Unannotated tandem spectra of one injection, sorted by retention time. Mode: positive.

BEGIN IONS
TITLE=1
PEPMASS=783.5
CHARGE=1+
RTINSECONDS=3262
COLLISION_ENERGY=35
518.1 34
540.5 27
602.3 39
636.5 83
746.6 26
765.1 45
766.4 100
END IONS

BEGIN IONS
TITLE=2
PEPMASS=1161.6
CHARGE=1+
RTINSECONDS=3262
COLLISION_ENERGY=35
340.9 11
717.8 6
800.6 16
823.1 37
861.8 48
900.3 67
957.1 11
998.5 25
1024.7 33
1029.7 83
1046.7 17
1091.0 100
1107.0 72
1118.9 9
1148.1 39
1151.5 68
END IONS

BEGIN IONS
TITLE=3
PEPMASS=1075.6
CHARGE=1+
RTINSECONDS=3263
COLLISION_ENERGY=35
474.0 10
613.2 8
769.5 13
864.7 13
872.9 33
879.2 25
913.0 10
917.9 19
953.5 12
994.8 48
997.6 41
1015.6 12
1042.0 100
1046.5 44
END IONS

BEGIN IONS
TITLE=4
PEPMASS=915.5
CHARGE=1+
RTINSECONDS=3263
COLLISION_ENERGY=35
259.0 14
660.6 100
810.9 25
817.1 24
860.2 40
887.7 27
END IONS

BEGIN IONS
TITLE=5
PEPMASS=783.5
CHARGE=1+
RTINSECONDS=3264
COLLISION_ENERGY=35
240.1 17
276.9 27
329.1 46
396.6 12
533.1 100
537.0 66
537.6 44
543.4 80
668.5 13
670.4 35
759.9 81
763.1 33
765.6 93
768.6 20
END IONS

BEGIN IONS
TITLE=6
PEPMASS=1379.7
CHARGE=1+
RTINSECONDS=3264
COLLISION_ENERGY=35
672.2 100
1292.3 89
1308.9 66
END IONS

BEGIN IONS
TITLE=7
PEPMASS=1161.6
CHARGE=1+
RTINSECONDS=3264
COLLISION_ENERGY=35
653.7 4
825.8 6
904.3 9
1081.6 17
1130.5 100
1138.1 18
1141.4 28
END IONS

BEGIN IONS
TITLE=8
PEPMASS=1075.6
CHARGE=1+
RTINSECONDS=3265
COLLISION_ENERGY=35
463.5 45
545.3 21
582.5 28
638.4 9
739.7 12
742.6 73
763.3 62
802.4 83
829.7 22
896.7 100
918.7 81
953.6 29
985.3 47
1026.7 11
1031.6 35
1033.7 63
1053.8 43
1061.2 10
END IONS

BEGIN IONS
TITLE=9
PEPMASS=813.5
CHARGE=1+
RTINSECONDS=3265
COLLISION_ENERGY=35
220.3 5
381.5 7
399.6 10
421.4 23
439.1 64
439.7 11
457.3 48
460.2 8
550.5 4
597.2 19
615.4 100
633.2 15
635.3 7
680.3 7
697.4 5
731.8 4
765.6 4
787.3 40
789.6 5
790.4 5
793.0 21
795.3 4
END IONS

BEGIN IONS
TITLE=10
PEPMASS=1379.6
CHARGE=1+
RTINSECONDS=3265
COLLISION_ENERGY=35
545.8 28
787.2 51
841.0 100
1148.0 49
END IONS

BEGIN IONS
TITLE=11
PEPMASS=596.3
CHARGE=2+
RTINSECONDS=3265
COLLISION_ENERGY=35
211.3 19
313.1 20
618.4 30
652.2 100
707.4 8
899.4 73
984.4 10
END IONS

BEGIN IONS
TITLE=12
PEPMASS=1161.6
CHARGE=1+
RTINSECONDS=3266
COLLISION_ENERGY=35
514.5 9
652.9 43
704.3 23
922.0 25
931.5 94
987.9 99
1013.6 27
1031.4 23
1063.5 57
1141.3 100
END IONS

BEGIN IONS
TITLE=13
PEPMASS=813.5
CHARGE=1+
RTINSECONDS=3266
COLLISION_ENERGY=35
253.3 3
321.5 4
337.9 2
339.5 3
365.4 3
381.4 5
403.2 3
405.2 6
421.3 31
439.4 43
456.7 7
457.4 100
511.5 5
537.6 2
579.4 18
597.3 45
615.5 89
618.4 9
633.0 13
651.1 3
763.6 9
795.2 6
END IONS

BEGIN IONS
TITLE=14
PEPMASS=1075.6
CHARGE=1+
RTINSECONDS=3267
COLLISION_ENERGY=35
839.9 79
940.2 100
1023.4 91
1024.1 68
1057.2 80
END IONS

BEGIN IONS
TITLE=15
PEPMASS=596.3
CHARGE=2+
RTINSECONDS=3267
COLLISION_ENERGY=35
295.0 23
310.3 33
346.2 20
437.1 69
448.0 47
480.8 42
483.1 16
493.4 43
529.3 18
560.4 78
571.5 86
577.3 100
578.0 32
578.6 100
596.2 21
623.3 18
662.4 34
704.6 37
722.6 47
877.0 31
912.9 59
1065.3 23
END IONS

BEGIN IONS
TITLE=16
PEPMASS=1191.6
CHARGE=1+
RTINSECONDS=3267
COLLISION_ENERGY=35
518.1 57
540.5 80
658.3 33
760.3 100
1002.6 52
1006.2 51
1029.7 74
1086.9 53
END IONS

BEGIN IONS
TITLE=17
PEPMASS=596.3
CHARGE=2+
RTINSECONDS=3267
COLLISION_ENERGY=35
271.0 29
436.6 22
470.1 42
532.7 58
543.0 22
551.3 32
558.0 100
564.5 61
569.0 50
578.4 92
579.4 78
582.9 90
587.3 25
588.0 35
687.9 24
704.3 36
721.8 44
734.2 29
741.3 24
805.0 83
813.2 58
817.1 34
END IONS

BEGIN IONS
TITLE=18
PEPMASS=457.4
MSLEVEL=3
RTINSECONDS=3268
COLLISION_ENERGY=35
239.5 15
243.0 62
251.2 28
261.1 41
263.2 22
287.5 38
301.3 100
353.6 20
360.4 12
421.4 88
439.4 31
END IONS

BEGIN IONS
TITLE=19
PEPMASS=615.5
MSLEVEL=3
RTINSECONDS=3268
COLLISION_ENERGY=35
215.3 11
235.1 7
333.4 11
351.2 48
365.3 70
391.3 25
403.2 9
419.1 24
421.4 26
433.0 12
439.5 100
451.7 4
457.5 5
487.5 11
510.6 10
579.4 57
585.4 37
597.3 85
END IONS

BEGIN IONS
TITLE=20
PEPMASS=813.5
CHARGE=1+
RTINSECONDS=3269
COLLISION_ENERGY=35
339.3 2
340.2 2
365.3 4
381.3 6
387.2 4
393.5 9
399.6 3
421.4 27
423.4 6
439.4 63
457.3 84
487.5 4
579.5 10
597.5 58
615.4 100
633.0 23
738.1 7
744.1 4
774.6 18
787.0 3
790.9 12
795.4 5
END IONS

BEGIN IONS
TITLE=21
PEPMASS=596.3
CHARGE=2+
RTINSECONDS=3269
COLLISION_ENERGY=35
320.4 13
358.4 20
402.7 43
445.3 26
476.0 10
476.6 18
479.2 57
488.8 86
520.4 47
565.7 29
578.5 23
579.2 51
584.9 69
585.8 21
586.9 49
644.2 52
687.6 100
795.2 9
800.5 40
813.2 31
832.5 14
900.9 65
END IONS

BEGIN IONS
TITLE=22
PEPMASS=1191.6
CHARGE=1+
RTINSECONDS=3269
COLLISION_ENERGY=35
468.8 9
470.5 16
768.2 24
1031.5 28
1094.6 46
1146.9 100
END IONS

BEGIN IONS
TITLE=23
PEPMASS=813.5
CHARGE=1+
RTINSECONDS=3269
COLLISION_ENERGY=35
330.5 4
351.1 7
379.3 3
399.4 6
421.3 17
422.3 22
439.3 57
440.3 23
457.4 57
458.3 47
475.0 3
579.1 5
580.3 7
597.4 34
598.5 9
615.4 100
616.4 63
633.2 15
634.0 13
651.0 4
702.9 5
796.4 6
END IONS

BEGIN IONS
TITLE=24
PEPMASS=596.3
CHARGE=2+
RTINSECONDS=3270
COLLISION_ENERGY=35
271.2 17
378.8 17
468.5 17
479.3 22
578.7 99
579.4 83
613.1 100
812.9 23
853.7 33
END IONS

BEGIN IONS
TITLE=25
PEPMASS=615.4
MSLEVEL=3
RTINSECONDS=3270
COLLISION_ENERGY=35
186.9 18
313.0 23
345.5 19
351.1 31
421.2 81
439.4 53
487.6 28
579.6 10
596.8 7
597.4 100
END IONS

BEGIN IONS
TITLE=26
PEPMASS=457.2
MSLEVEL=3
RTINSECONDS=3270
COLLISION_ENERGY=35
243.5 20
303.1 29
321.6 25
349.3 16
373.7 81
439.3 100
END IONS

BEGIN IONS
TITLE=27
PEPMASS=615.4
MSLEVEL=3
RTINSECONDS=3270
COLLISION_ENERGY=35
257.4 100
263.1 73
288.7 22
392.1 51
597.5 99
END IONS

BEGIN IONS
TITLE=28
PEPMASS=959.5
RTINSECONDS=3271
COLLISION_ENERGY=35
416.3 31
419.5 41
570.2 8
605.9 39
614.5 28
633.0 90
711.5 26
713.3 64
723.7 84
813.3 100
826.7 8
850.6 20
869.4 21
880.0 40
915.2 97
941.4 40
942.8 64
END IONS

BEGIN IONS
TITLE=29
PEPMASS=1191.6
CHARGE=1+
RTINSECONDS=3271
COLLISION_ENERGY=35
593.0 10
705.3 35
797.8 27
896.1 100
1081.6 71
1137.5 17
END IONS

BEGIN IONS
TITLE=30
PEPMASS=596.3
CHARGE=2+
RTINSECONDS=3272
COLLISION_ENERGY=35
186.9 14
429.5 16
439.6 17
452.3 22
505.7 21
574.7 16
578.4 24
579.4 14
581.0 20
582.1 7
587.3 11
615.6 9
633.1 7
634.1 19
746.7 17
812.9 35
813.5 100
820.9 19
897.3 7
905.4 9
945.4 11
958.6 8
END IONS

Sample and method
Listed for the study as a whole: food metagenome, blank sample
Acquired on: LTQ-FT (Thermo Fisher Scientific)
This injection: organism: food metagenome; food: Pork hum
Study: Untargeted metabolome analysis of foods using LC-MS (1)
